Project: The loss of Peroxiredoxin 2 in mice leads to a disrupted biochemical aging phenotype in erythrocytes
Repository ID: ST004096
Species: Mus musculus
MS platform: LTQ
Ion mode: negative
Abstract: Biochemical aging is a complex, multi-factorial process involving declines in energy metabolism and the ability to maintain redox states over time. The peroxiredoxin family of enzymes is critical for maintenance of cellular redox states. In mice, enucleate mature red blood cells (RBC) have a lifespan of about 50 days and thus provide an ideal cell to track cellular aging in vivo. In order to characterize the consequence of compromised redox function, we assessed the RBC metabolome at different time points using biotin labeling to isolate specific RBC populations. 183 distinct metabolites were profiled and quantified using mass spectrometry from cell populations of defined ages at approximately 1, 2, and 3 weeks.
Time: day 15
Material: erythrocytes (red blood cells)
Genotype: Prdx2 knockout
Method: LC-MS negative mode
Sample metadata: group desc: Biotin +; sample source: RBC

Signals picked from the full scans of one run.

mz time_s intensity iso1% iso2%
182.2 382 1.3e4 - -
314.4 382 6.8e3 - -
236.3 382 4.0e3 - -
454.8 382 3.5e3 - -
292.2 382 2.8e3 - -
276.1 382 2.1e3 - -
435.4 382 1.8e3 - -
467.6 382 1.8e3 - -
391.2 382 1.5e3 - -
570.3 382 1.5e3 - -
648.6 382 1.4e3 - -
428.8 382 1.4e3 - -
100.3 382 1.5e4 - -
153.2 382 1.2e4 - -
125.2 382 1.1e4 - -
126.2 382 1.1e4 - -
130.3 382 1.1e4 - -
191.2 382 9.7e3 - -
301.2 382 9.5e3 - -
272.6 382 9.2e3 - -
160.3 382 9.1e3 - -
141.2 382 8.1e3 - -
258.3 382 7.8e3 - -
174.2 382 6.9e3 - -
378.9 382 6.5e3 - -
194.2 382 6.4e3 - -
275.1 382 6.4e3 - -
403.2 382 4.1e3 - -
355.6 382 3.7e3 - -
289.0 382 3.5e3 - -
456.8 382 2.5e3 - -
434.3 382 2.4e3 - -
629.9 382 1.4e3 - -
603.5 382 1.4e3 - -
315.4 383 7.3e3 - -
222.2 383 6.4e3 - -
343.9 383 3.3e3 - -
358.3 383 3.1e3 - -
404.7 383 2.7e3 - -
494.7 383 2.6e3 - -
500.2 383 2.2e3 - -
288.2 383 1.8e3 - -
459.3 383 1.7e3 - -
642.6 383 1.6e3 - -
449.5 383 1.5e3 - -
274.2 383 4.2e3 - -
332.5 383 3.8e3 - -
380.2 383 3.2e3 - -
432.8 383 2.5e3 - -
474.0 383 2.1e3 - -
477.9 383 2.1e3 - -
640.0 383 1.4e3 - -
586.5 383 1.4e3 - -
372.7 384 9.7e3 26 -
272.3 384 3.8e3 - -
439.0 384 2.4e3 - -
498.9 384 2.2e3 - -
553.7 384 2.1e3 - -
521.7 384 2.1e3 - -
612.8 384 2.1e3 - -
496.8 384 2.0e3 - -
607.2 384 2.0e3 - -
464.4 384 1.8e3 - -
707.5 384 1.3e3 - -
401.0 384 6.1e3 - -
342.8 384 4.7e3 - -
354.5 384 3.2e3 - -
441.2 384 3.0e3 - -
480.4 384 2.0e3 - -
658.1 384 1.7e3 - -
431.8 384 1.6e3 - -
532.4 384 1.6e3 - -
509.8 384 1.5e3 - -
338.4 384 6.6e3 - -
416.8 384 4.7e3 - -
404.4 384 2.8e3 - -
294.3 384 2.4e3 - -
444.7 384 2.3e3 - -
384.4 384 2.2e3 - -
476.5 384 2.2e3 - -
475.2 384 1.7e3 - -
287.3 385 3.0e3 - -
546.6 385 1.6e3 - -
411.6 385 1.4e3 - -
492.0 385 1.4e3 - -
363.1 385 4.5e3 - -
415.1 385 3.1e3 - -
427.6 385 2.3e3 - -
381.5 385 2.3e3 33 -
437.0 385 2.1e3 - -
490.2 385 1.8e3 - -
410.7 385 1.8e3 - -
322.4 385 1.6e3 - -
755.5 385 1.5e3 - -
502.3 385 1.4e3 - -
327.3 386 4.9e3 - -
417.3 386 3.8e3 - -
380.0 386 3.3e3 - -
344.8 386 3.1e3 - -
216.2 386 2.8e3 - -
341.1 386 2.4e3 - -
369.3 386 2.3e3 - -
337.3 386 2.2e3 - -
409.5 386 2.0e3 - -
360.4 386 1.8e3 - -
649.8 386 1.4e3 - -
357.0 386 4.2e3 36 -
314.6 386 3.5e3 - -
325.0 386 3.4e3 - -
372.2 386 3.3e3 - -
589.8 386 1.8e3 - -
469.7 386 1.7e3 - -
604.8 386 1.6e3 - -
480.8 386 1.6e3 - -
554.4 386 1.5e3 - -
542.7 386 1.4e3 - -
473.5 387 2.0e3 - -
466.5 387 1.5e3 - -
484.0 387 1.5e3 - -
441.7 387 2.4e3 - -
445.3 387 2.1e3 - -
304.3 387 2.0e3 - -
504.3 387 1.7e3 - -
472.6 387 1.7e3 - -
458.4 387 1.4e3 - -
540.2 387 1.4e3 - -
453.8 387 1.4e3 - -
329.0 387 5.8e3 - -
363.5 387 4.7e3 - -
206.1 387 3.9e3 - -
287.3 387 3.7e3 - -
416.0 387 2.7e3 - -
501.7 387 2.1e3 - -
455.0 387 2.1e3 - -
390.7 387 2.0e3 - -
720.7 387 2.0e3 - -
431.2 387 1.8e3 - -
375.9 387 1.8e3 - -
474.7 387 1.8e3 - -
471.7 387 1.7e3 - -
476.3 387 1.6e3 - -
535.5 387 1.6e3 - -
658.8 387 1.5e3 - -
479.1 387 1.5e3 - -
459.3 387 1.5e3 - -
406.3 387 1.5e3 - -
498.7 387 1.4e3 - -
491.1 387 1.4e3 - -
448.6 387 1.4e3 - -
217.1 388 4.7e3 - -
423.2 388 2.9e3 - -
268.4 388 2.9e3 - -
331.2 388 2.8e3 - -
238.1 388 2.1e3 - -
408.7 388 1.6e3 - -
424.4 388 1.4e3 - -
456.7 388 3.1e3 - -
386.3 388 2.7e3 - -
426.9 388 1.9e3 - -
432.6 388 1.8e3 - -
326.7 389 3.6e3 - -
275.0 389 2.6e3 - -
291.5 389 2.2e3 - -
405.5 389 1.4e3 - -
418.6 389 1.6e3 - -
361.4 389 1.4e3 - -
434.6 389 1.4e3 - -
251.1 390 5.5e3 - -
477.5 390 1.5e3 - -
427.9 390 1.5e3 - -
392.7 390 1.5e3 - -
431.6 390 1.4e3 - -
511.4 390 2.0e3 - -
413.2 390 1.8e3 - -
389.2 390 1.7e3 - -
490.8 390 1.3e3 - -
303.5 390 3.3e3 - -
341.4 390 1.6e3 - -
492.9 390 1.4e3 - -
240.2 391 2.0e3 - -
435.0 391 1.8e3 41 -
342.3 391 1.8e3 - -
494.9 391 1.6e3 - -
398.3 391 1.6e3 - -
498.3 391 1.4e3 - -
331.7 391 1.9e3 - -
335.3 391 1.5e3 - -
274.2 392 2.2e3 - -
324.5 392 1.9e3 - -
476.5 392 1.7e3 - -
276.1 392 1.5e3 - -
581.5 392 1.3e3 - -
246.1 392 3.8e3 - -
327.1 392 3.2e3 - -
330.7 392 3.2e3 - -
244.1 392 2.9e3 - -
343.0 392 1.9e3 - -
351.2 393 4.2e3 32 -
314.1 393 3.7e3 - -
327.5 393 2.7e3 - -
